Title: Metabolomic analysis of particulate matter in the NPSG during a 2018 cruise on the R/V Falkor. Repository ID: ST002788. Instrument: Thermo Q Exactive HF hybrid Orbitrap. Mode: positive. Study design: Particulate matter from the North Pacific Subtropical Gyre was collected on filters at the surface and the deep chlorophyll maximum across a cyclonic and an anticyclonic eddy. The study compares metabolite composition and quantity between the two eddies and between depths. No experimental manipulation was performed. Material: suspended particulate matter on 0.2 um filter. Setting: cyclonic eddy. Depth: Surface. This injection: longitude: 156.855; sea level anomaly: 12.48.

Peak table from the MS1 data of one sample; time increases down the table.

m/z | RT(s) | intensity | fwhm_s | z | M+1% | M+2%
183.161 | 33 | 5.2e4 | 6 | - | - | -
385.184 | 35 | 7.8e4 | 115 | - | - | -
235.132 | 35 | 7.0e4 | 13 | - | - | -
338.181 | 35 | 6.2e4 | 18 | - | - | -
218.103 | 35 | 5.4e4 | 13 | - | - | -
232.118 | 36 | 5.5e4 | 9 | - | - | -
128.107 | 36 | 5.2e4 | 10 | - | - | -
149.060 | 36 | 5.2e4 | 6 | - | - | -
137.133 | 36 | 5.0e4 | 7 | - | - | -
287.185 | 36 | 4.9e4 | 9 | - | - | -
351.221 | 37 | 5.9e4 | 9 | - | - | -
243.207 | 38 | 6.8e4 | 16 | - | - | -
313.045 | 38 | 6.1e4 | 21 | - | - | -
118.123 | 38 | 6.0e4 | 12 | - | - | -
379.216 | 38 | 5.4e4 | 16 | - | - | -
426.270 | 38 | 5.4e4 | 8 | - | - | -
112.051 | 38 | 5.0e4 | 10 | - | - | -
313.996 | 39 | 1.2e5 | 103 | - | - | -
173.117 | 39 | 5.6e4 | 6 | - | - | -
330.227 | 39 | 5.3e4 | 9 | - | - | -
446.275 | 39 | 5.3e4 | 11 | - | - | -
127.112 | 40 | 6.7e4 | 36 | - | - | -
278.211 | 40 | 5.6e4 | 28 | - | - | -
173.081 | 40 | 5.2e4 | 15 | - | - | -
136.112 | 42 | 1.6e5 | 399 | - | - | -
205.122 | 42 | 6.5e4 | 35 | - | - | -
221.154 | 42 | 6.3e4 | 24 | - | - | -
227.092 | 42 | 6.1e4 | 14 | - | - | -
354.051 | 43 | 6.4e4 | 34 | - | - | -
141.055 | 43 | 6.3e4 | 17 | - | - | -
119.090 | 43 | 6.3e4 | 36 | - | - | -
198.113 | 43 | 6.1e4 | 14 | - | - | -
345.191 | 43 | 6.0e4 | 54 | - | - | -
406.208 | 43 | 5.6e4 | 17 | - | - | -
369.228 | 43 | 5.6e4 | 6 | - | - | -
172.133 | 43 | 5.2e4 | 6 | - | - | -
329.196 | 44 | 7.8e4 | 121 | - | - | -
462.270 | 44 | 6.2e4 | 7 | - | - | -
259.154 | 44 | 6.0e4 | 82 | - | - | -
313.126 | 44 | 5.7e4 | 16 | - | - | -
105.045 | 44 | 5.7e4 | 21 | - | - | -
165.062 | 45 | 5.8e4 | 15 | - | - | -
214.108 | 45 | 5.7e4 | 16 | - | - | -
288.144 | 45 | 5.4e4 | 6 | - | - | -
137.107 | 46 | 5.7e4 | 6 | - | - | -
84.081 | 46 | 5.7e4 | 6 | - | - | -
283.283 | 46 | 5.5e4 | 20 | - | - | -
82.053 | 46 | 5.5e4 | 24 | - | - | -
119.069 | 46 | 5.4e4 | 9 | - | - | -
100.025 | 46 | 4.7e4 | 7 | - | - | -
340.197 | 47 | 5.7e4 | 11 | - | - | -
147.984 | 49 | 6.3e4 | 30 | - | - | -
426.270 | 49 | 5.2e4 | 13 | - | - | -
338.181 | 50 | 5.7e4 | 6 | - | - | -
281.174 | 50 | 5.5e4 | 4 | - | - | -
355.174 | 51 | 6.2e4 | 47 | - | - | -
73.077 | 52 | 2.4e5 | 4 | - | - | -
102.067 | 52 | 1.6e5 | 8 | - | - | -
117.103 | 52 | 8.0e4 | 97 | - | - | -
243.207 | 53 | 6.2e4 | 10 | - | - | -
232.118 | 53 | 5.5e4 | 9 | - | - | -
359.206 | 53 | 5.3e4 | 16 | - | - | -
290.269 | 53 | 5.2e4 | 16 | - | - | -
454.265 | 54 | 8.4e4 | 81 | - | - | -
235.133 | 54 | 6.9e4 | 8 | - | - | -
315.143 | 54 | 6.5e4 | 15 | - | - | -
97.040 | 54 | 5.8e4 | 38 | - | - | -
339.180 | 54 | 5.7e4 | 8 | - | - | -
112.051 | 54 | 5.5e4 | 12 | - | - | -
164.107 | 55 | 5.8e4 | 63 | - | - | -
307.195 | 55 | 5.7e4 | 38 | - | - | -
218.103 | 55 | 5.7e4 | 12 | - | - | -
128.107 | 55 | 5.3e4 | 16 | - | - | -
237.160 | 55 | 5.2e4 | 8 | - | - | -
71.050 | 56 | 5.5e4 | 26 | - | - | -
244.118 | 56 | 5.5e4 | 40 | - | - | -
420.223 | 57 | 6.5e4 | 21 | - | - | -
184.097 | 57 | 6.1e4 | 35 | - | - | -
336.326 | 57 | 5.7e4 | 16 | - | - | -
278.212 | 57 | 5.3e4 | 10 | - | - | -
214.108 | 58 | 5.9e4 | 17 | - | - | -
60.064 | 60 | 7.6e4 | 76 | - | - | -
315.301 | 60 | 5.8e4 | 6 | - | - | -
223.169 | 60 | 4.8e4 | 8 | - | - | -
149.082 | 61 | 5.6e4 | 9 | - | - | -
394.208 | 62 | 6.3e4 | 26 | - | - | -
88.040 | 62 | 6.3e4 | 6 | - | - | -
426.270 | 62 | 6.2e4 | 10 | - | - | -
198.113 | 62 | 5.7e4 | 24 | - | - | -
112.051 | 62 | 5.6e4 | 8 | - | - | -
169.069 | 62 | 5.2e4 | 9 | - | - | -
227.212 | 62 | 1.3e5 | 411 | - | - | -
317.160 | 62 | 6.8e4 | 51 | - | - | -
205.122 | 62 | 6.1e4 | 22 | - | - | -
393.232 | 62 | 5.3e4 | 6 | - | - | -
291.164 | 63 | 5.1e4 | 5 | - | - | -
232.118 | 64 | 6.0e4 | 7 | - | - | -
165.102 | 64 | 5.3e4 | 6 | - | - | -
339.180 | 65 | 6.0e4 | 11 | - | - | -
173.117 | 65 | 5.6e4 | 9 | - | - | -
143.107 | 65 | 5.5e4 | 33 | - | - | -
137.107 | 65 | 5.3e4 | 8 | - | - | -
137.133 | 65 | 5.2e4 | 12 | - | - | -
418.280 | 65 | 5.1e4 | 13 | - | - | -
462.270 | 66 | 6.2e4 | 18 | - | - | -
379.216 | 66 | 5.0e4 | 11 | - | - | -
406.208 | 67 | 5.3e4 | 6 | - | - | -
165.062 | 69 | 6.4e4 | 25 | - | - | -
212.136 | 69 | 5.6e4 | 10 | - | - | -
207.124 | 69 | 5.3e4 | 6 | - | - | -
227.091 | 72 | 5.3e4 | 29 | - | - | -
87.092 | 73 | 2.9e5 | 4 | - | - | -
102.067 | 73 | 8.4e4 | 12 | - | - | -
147.984 | 74 | 6.9e4 | 55 | - | - | -
290.269 | 74 | 6.2e4 | 22 | - | - | -
112.051 | 74 | 6.1e4 | 10 | - | - | -
100.025 | 74 | 6.0e4 | 8 | - | - | -
494.296 | 76 | 6.5e4 | 74 | - | - | -
362.181 | 76 | 6.3e4 | 61 | - | - | -
116.119 | 76 | 4.9e4 | 9 | - | - | -
313.045 | 77 | 6.1e4 | 19 | - | - | -
105.045 | 77 | 6.0e4 | 10 | - | - | -
147.081 | 78 | 5.8e4 | 32 | - | - | -
394.208 | 78 | 5.8e4 | 26 | - | - | -
351.221 | 78 | 5.1e4 | 7 | - | - | -
340.197 | 79 | 6.1e4 | 37 | - | - | -
406.208 | 79 | 5.7e4 | 16 | - | - | -
374.254 | 80 | 6.4e4 | 35 | - | - | -
313.126 | 80 | 6.2e4 | 46 | - | - | -
129.066 | 80 | 5.6e4 | 7 | - | - | -
173.117 | 81 | 6.0e4 | 11 | - | - | -
476.286 | 81 | 5.8e4 | 37 | - | - | -
150.091 | 82 | 1.5e5 | 437 | - | - | -
173.081 | 82 | 5.3e4 | 6 | - | - | -
281.174 | 83 | 6.5e4 | 38 | - | - | -
149.082 | 83 | 5.2e4 | 7 | - | - | -
478.301 | 83 | 5.0e4 | 6 | - | - | -
237.911 | 84 | 6.9e4 | 68 | - | - | -
197.009 | 84 | 6.7e4 | 53 | - | - | -
167.154 | 84 | 6.2e4 | 32 | - | - | -
448.291 | 84 | 5.4e4 | 8 | - | - | -
112.087 | 85 | 9.4e4 | 9 | - | - | -
94.547 | 85 | 7.8e4 | 61 | - | - | -
122.071 | 85 | 7.6e4 | 166 | - | - | -
102.067 | 85 | 6.9e4 | 7 | - | - | -
243.207 | 85 | 6.5e4 | 34 | - | - | -
315.301 | 85 | 5.5e4 | 13 | - | - | -
137.107 | 85 | 5.5e4 | 11 | - | - | -
355.212 | 85 | 5.2e4 | 5 | - | - | -
140.143 | 86 | 5.8e4 | 15 | - | - | -
379.216 | 86 | 5.3e4 | 12 | - | - | -
82.053 | 86 | 4.8e4 | 6 | - | - | -
343.212 | 87 | 5.8e4 | 16 | - | - | -
426.270 | 87 | 5.6e4 | 14 | - | - | -
251.985 | 90 | 5.5e4 | 17 | - | - | -
149.060 | 90 | 4.8e4 | 6 | - | - | -
321.211 | 91 | 6.4e4 | 30 | - | - | -
105.045 | 92 | 6.8e4 | 21 | - | - | -
287.148 | 93 | 1.6e5 | 56 | - | - | -
393.232 | 93 | 6.8e4 | 6 | - | - | -
141.054 | 93 | 6.1e4 | 11 | - | - | -
118.123 | 93 | 5.6e4 | 18 | - | - | -
97.040 | 93 | 5.6e4 | 17 | - | - | -
432.238 | 94 | 1.4e5 | 9 | - | - | -
415.211 | 94 | 1.3e5 | 9 | - | - | -
288.217 | 94 | 6.2e4 | 82 | - | - | -
111.067 | 94 | 6.0e4 | 22 | - | - | -
112.051 | 94 | 5.9e4 | 7 | - | - | -
353.157 | 94 | 5.7e4 | 7 | - | - | -
220.118 | 94 | 4.8e4 | 10 | - | - | -
378.309 | 94 | 6.7e4 | 5 | - | - | -
83.086 | 94 | 5.4e4 | 14 | - | - | -
466.265 | 95 | 6.9e4 | 90 | - | - | -
345.191 | 95 | 5.9e4 | 20 | - | - | -
397.184 | 95 | 5.2e4 | 9 | - | - | -
198.113 | 96 | 5.3e4 | 23 | - | - | -
318.112 | 97 | 1.8e5 | 7 | - | - | -
158.027 | 97 | 1.1e5 | 7 | - | - | -
387.200 | 97 | 7.5e4 | 109 | - | - | -
141.001 | 97 | 7.2e4 | 4 | - | - | -
355.174 | 97 | 6.8e4 | 53 | - | - | -
100.025 | 97 | 6.2e4 | 19 | - | - | -
315.143 | 97 | 5.7e4 | 17 | - | - | -
223.169 | 97 | 5.5e4 | 8 | - | - | -
263.149 | 98 | 2.4e5 | 6 | - | - | -
272.186 | 98 | 1.5e5 | 23 | - | - | -
231.116 | 98 | 1.4e5 | 7 | - | - | -
163.075 | 98 | 1.0e5 | 455 | - | - | -
228.196 | 99 | 2.8e5 | 29 | - | - | -
255.159 | 99 | 2.4e5 | 118 | - | - | -
192.138 | 99 | 2.2e5 | 9 | - | - | -
217.107 | 99 | 1.6e5 | 83 | - | - | -
98.985 | 99 | 1.4e5 | 5 | - | - | -
362.181 | 99 | 6.9e4 | 26 | - | - | -
232.118 | 99 | 6.7e4 | 35 | - | - | -
173.081 | 99 | 6.5e4 | 15 | - | - | -
211.109 | 99 | 6.4e4 | 5 | - | - | -
394.208 | 99 | 6.1e4 | 9 | - | - | -
420.223 | 99 | 5.3e4 | 6 | - | - | -
287.185 | 99 | 5.2e4 | 6 | - | - | -
120.973 | 99 | 5.1e4 | 5 | - | - | -
236.149 | 100 | 2.1e5 | 7 | - | - | -
219.123 | 100 | 1.6e5 | 6 | - | - | -
200.128 | 100 | 5.6e4 | 6 | - | - | -
163.133 | 103 | 8.4e4 | 5 | - | - | -
399.200 | 103 | 7.9e4 | 112 | - | - | -
220.133 | 104 | 8.9e4 | 11 | - | - | -
84.081 | 104 | 6.4e4 | 51 | - | - | -
476.307 | 105 | 1.1e5 | 7 | - | - | -
369.228 | 105 | 6.2e4 | 17 | - | - | -
228.131 | 105 | 5.8e4 | 7 | - | - | -
359.207 | 105 | 5.5e4 | 6 | - | - | -
193.122 | 106 | 2.7e5 | 471 | - | - | -
246.170 | 106 | 2.7e5 | 128 | - | - | -
432.280 | 106 | 2.5e5 | 7 | - | - | -
213.112 | 106 | 2.1e5 | 385 | - | - | -
329.158 | 106 | 1.8e5 | 119 | - | - | -
135.081 | 106 | 1.7e5 | 472 | - | - | -
267.159 | 106 | 1.7e5 | 450 | - | - | -
194.154 | 106 | 1.6e5 | 7 | - | - | -
177.127 | 106 | 1.4e5 | 446 | - | - | -
169.122 | 106 | 1.4e5 | 128 | - | - | -
135.117 | 106 | 1.4e5 | 471 | - | - | -
163.112 | 106 | 1.2e5 | 129 | - | - | -
225.149 | 106 | 1.1e5 | 128 | - | - | -
191.107 | 106 | 1.1e5 | 127 | - | - | -
211.097 | 106 | 1.1e5 | 474 | - | - | -
161.096 | 106 | 1.0e5 | 466 | - | - | -
112.084 | 106 | 9.3e4 | 473 | - | - | -
325.163 | 106 | 9.3e4 | 281 | - | - | -
369.189 | 106 | 8.4e4 | 118 | - | - | -
295.153 | 106 | 7.8e4 | 95 | - | - | -
462.270 | 106 | 7.4e4 | 37 | - | - | -
221.154 | 106 | 7.3e4 | 57 | - | - | -
374.254 | 106 | 7.2e4 | 25 | - | - | -
127.112 | 106 | 6.9e4 | 19 | - | - | -
167.154 | 106 | 6.9e4 | 20 | - | - | -
110.105 | 106 | 6.5e4 | 17 | - | - | -
466.265 | 106 | 6.4e4 | 21 | - | - | -
383.205 | 106 | 6.4e4 | 6 | - | - | -
107.050 | 106 | 6.3e4 | 61 | - | - | -
393.232 | 106 | 6.1e4 | 7 | - | - | -
100.025 | 106 | 5.6e4 | 11 | - | - | -
195.102 | 107 | 1.7e5 | 472 | - | - | -
209.154 | 107 | 1.2e5 | 424 | - | - | -
231.143 | 107 | 7.4e4 | 5 | - | - | -
410.275 | 107 | 6.8e4 | 17 | - | - | -
278.211 | 107 | 5.9e4 | 8 | - | - | -
147.092 | 107 | 5.7e4 | 12 | - | - | -
99.092 | 108 | 2.3e5 | 5 | - | - | -
193.144 | 108 | 1.4e5 | 5 | - | - | -
235.132 | 108 | 6.9e4 | 54 | - | - | -
161.133 | 108 | 6.5e4 | 11 | - | - | -
99.081 | 109 | 2.3e5 | 478 | - | - | -
311.147 | 109 | 1.1e5 | 124 | - | - | -
149.133 | 109 | 8.9e4 | 342 | - | - | -
319.195 | 109 | 8.4e4 | 113 | - | - | -
243.207 | 109 | 7.1e4 | 23 | - | - | -
281.174 | 109 | 6.8e4 | 26 | - | - | -
391.284 | 109 | 6.7e4 | 26 | - | - | -
494.296 | 109 | 5.9e4 | 6 | - | - | -
288.144 | 109 | 5.3e4 | 5 | - | - | -
165.102 | 109 | 5.1e4 | 9 | - | - | -
135.102 | 110 | 2.7e5 | 56 | - | - | -
327.201 | 110 | 1.5e5 | 5 | - | - | -
183.138 | 110 | 1.0e5 | 332 | - | - | -
97.040 | 110 | 6.0e4 | 5 | - | - | -
256.154 | 110 | 5.9e4 | 27 | - | - | -
158.118 | 110 | 5.5e4 | 5 | - | - | -
309.168 | 111 | 7.2e4 | 12 | - | - | -
394.208 | 111 | 6.4e4 | 7 | - | - | -
140.079 | 113 | 5.5e4 | 17 | - | - | -
167.118 | 114 | 8.7e4 | 46 | - | - | -
71.050 | 114 | 7.1e4 | 5 | - | - | -
139.086 | 114 | 5.9e4 | 4 | - | - | -
205.122 | 115 | 7.9e4 | 44 | - | - | -
230.175 | 116 | 1.8e5 | 12 | - | - | -
385.111 | 116 | 1.4e5 | 7 | - | - | -
143.107 | 116 | 1.0e5 | 55 | - | - | -
452.250 | 116 | 6.1e4 | 22 | - | - | -
295.153 | 116 | 6.0e4 | 10 | - | - | -
230.139 | 117 | 2.3e5 | 470 | - | - | -
212.165 | 117 | 2.2e5 | 7 | - | - | -
149.096 | 117 | 1.7e5 | 472 | - | - | -
258.134 | 117 | 1.5e5 | 476 | - | - | -
399.912 | 117 | 1.3e5 | 6 | - | - | -
224.128 | 117 | 1.1e5 | 478 | - | - | -
147.117 | 117 | 1.1e5 | 454 | - | - | -
154.123 | 117 | 1.1e5 | 436 | - | - | -
462.270 | 117 | 8.4e4 | 7 | - | - | -
167.143 | 117 | 8.2e4 | 240 | - | - | -
426.270 | 117 | 7.3e4 | 7 | - | - | -
448.291 | 117 | 6.3e4 | 18 | - | - | -
190.957 | 117 | 2.4e5 | 7 | - | - | -
188.958 | 117 | 2.3e5 | 7 | - | - | -
397.912 | 117 | 1.2e5 | 25 | - | - | -
302.196 | 118 | 2.3e5 | 82 | - | - | -
152.107 | 118 | 1.6e5 | 436 | - | - | -
207.102 | 118 | 9.8e4 | 340 | - | - | -
358.260 | 118 | 9.1e4 | 25 | - | - | -
339.180 | 118 | 7.1e4 | 20 | - | - | -
321.211 | 118 | 6.3e4 | 11 | - | - | -
214.144 | 119 | 1.2e5 | 399 | - | - | -
228.160 | 119 | 1.1e5 | 128 | - | - | -
175.112 | 119 | 9.4e4 | 369 | - | - | -
313.126 | 119 | 6.8e4 | 11 | - | - | -
128.107 | 119 | 5.9e4 | 16 | - | - | -
117.103 | 120 | 1.2e5 | 11 | - | - | -
126.092 | 120 | 8.5e4 | 146 | - | - | -
301.126 | 120 | 8.0e4 | 114 | - | - | -
362.254 | 120 | 7.7e4 | 21 | - | - | -
225.112 | 121 | 2.1e5 | 472 | - | - | -
237.149 | 121 | 1.5e5 | 385 | - | - | -
156.102 | 121 | 1.5e5 | 467 | - | - | -
265.143 | 121 | 7.7e4 | 66 | - | - | -
142.123 | 121 | 7.7e4 | 24 | - | - | -
243.123 | 122 | 2.6e5 | 127 | - | - | -
107.086 | 122 | 2.5e5 | 472 | - | - | -
241.144 | 122 | 2.4e5 | 455 | - | - | -
201.112 | 122 | 2.3e5 | 122 | - | - | -
209.117 | 122 | 2.3e5 | 400 | - | - | -
260.149 | 122 | 2.2e5 | 437 | - | - | -
105.070 | 122 | 2.2e5 | 464 | - | - | -
181.086 | 122 | 2.1e5 | 474 | - | - | -
185.117 | 122 | 2.0e5 | 402 | - | - | -
210.113 | 122 | 1.5e5 | 127 | - | - | -
216.160 | 122 | 1.5e5 | 5 | - | - | -
261.134 | 122 | 1.4e5 | 15 | - | - | -
273.133 | 122 | 1.3e5 | 127 | - | - | -
241.107 | 122 | 1.3e5 | 466 | - | - | -
285.132 | 122 | 1.3e5 | 127 | - | - | -
133.086 | 122 | 1.2e5 | 15 | - | - | -
225.123 | 122 | 1.2e5 | 53 | - | - | -
297.132 | 122 | 1.1e5 | 121 | - | - | -
246.134 | 122 | 1.1e5 | 36 | - | - | -
199.133 | 122 | 1.1e5 | 133 | - | - | -
229.107 | 122 | 9.8e4 | 126 | - | - | -
258.170 | 122 | 9.6e4 | 60 | - | - | -
299.185 | 122 | 9.5e4 | 308 | - | - | -
340.197 | 122 | 9.3e4 | 33 | - | - | -
354.212 | 122 | 9.3e4 | 122 | - | - | -
221.117 | 122 | 8.8e4 | 418 | - | - | -
240.123 | 122 | 8.4e4 | 359 | - | - | -
281.138 | 122 | 8.1e4 | 126 | - | - | -
140.107 | 122 | 6.9e4 | 186 | - | - | -
284.149 | 122 | 6.9e4 | 154 | - | - | -
420.223 | 122 | 6.0e4 | 7 | - | - | -
125.060 | 123 | 3.0e5 | 482 | - | - | -
210.160 | 123 | 2.7e5 | 5 | - | - | -
199.097 | 123 | 2.6e5 | 128 | - | - | -
111.044 | 123 | 2.1e5 | 473 | - | - | -
167.071 | 123 | 1.9e5 | 129 | - | - | -
187.144 | 123 | 1.8e5 | 6 | - | - | -
242.139 | 123 | 1.5e5 | 70 | - | - | -
151.075 | 123 | 1.5e5 | 462 | - | - | -
306.155 | 123 | 1.4e5 | 466 | - | - | -
283.115 | 123 | 1.4e5 | 119 | - | - | -
226.144 | 123 | 1.3e5 | 19 | - | - | -
227.092 | 123 | 1.1e5 | 15 | - | - | -
315.143 | 123 | 9.3e4 | 24 | - | - | -
259.118 | 123 | 8.8e4 | 167 | - | - | -
143.070 | 123 | 8.6e4 | 299 | - | - | -
237.112 | 123 | 8.0e4 | 264 | - | - | -
227.175 | 123 | 7.7e4 | 4 | - | - | -
338.181 | 123 | 7.7e4 | 72 | - | - | -
147.081 | 123 | 7.6e4 | 88 | - | - | -
362.181 | 123 | 6.8e4 | 23 | - | - | -
141.054 | 123 | 6.6e4 | 35 | - | - | -
256.155 | 123 | 6.4e4 | 68 | - | - | -
307.195 | 123 | 6.1e4 | 17 | - | - | -
173.117 | 123 | 6.1e4 | 33 | - | - | -
155.070 | 124 | 2.5e5 | 338 | - | - | -
264.144 | 124 | 2.2e5 | 12 | - | - | -
245.139 | 124 | 1.2e5 | 86 | - | - | -
286.128 | 124 | 1.2e5 | 8 | - | - | -
294.155 | 124 | 1.0e5 | 442 | - | - | -
98.061 | 124 | 9.8e4 | 330 | - | - | -
183.113 | 124 | 9.7e4 | 133 | - | - | -
198.113 | 124 | 8.0e4 | 45 | - | - | -
244.118 | 124 | 7.2e4 | 49 | - | - | -
374.254 | 124 | 6.7e4 | 7 | - | - | -
124.112 | 124 | 6.4e4 | 5 | - | - | -
149.082 | 124 | 6.1e4 | 13 | - | - | -
169.134 | 125 | 2.0e5 | 132 | - | - | -
228.123 | 125 | 1.7e5 | 158 | - | - | -
187.097 | 125 | 1.6e5 | 128 | - | - | -
110.060 | 125 | 1.5e5 | 486 | - | - | -
121.065 | 125 | 1.4e5 | 336 | - | - | -
226.108 | 125 | 1.4e5 | 10 | - | - | -
250.129 | 125 | 1.3e5 | 36 | - | - | -
232.118 | 125 | 1.0e5 | 25 | - | - | -
173.081 | 125 | 9.2e4 | 15 | - | - | -
184.097 | 125 | 9.0e4 | 63 | - | - | -
216.123 | 125 | 8.9e4 | 143 | - | - | -
220.118 | 125 | 8.1e4 | 16 | - | - | -
214.108 | 125 | 7.4e4 | 28 | - | - | -
153.102 | 125 | 7.0e4 | 68 | - | - | -
288.144 | 125 | 6.8e4 | 14 | - | - | -
315.301 | 125 | 6.7e4 | 15 | - | - | -
394.207 | 125 | 6.7e4 | 26 | - | - | -
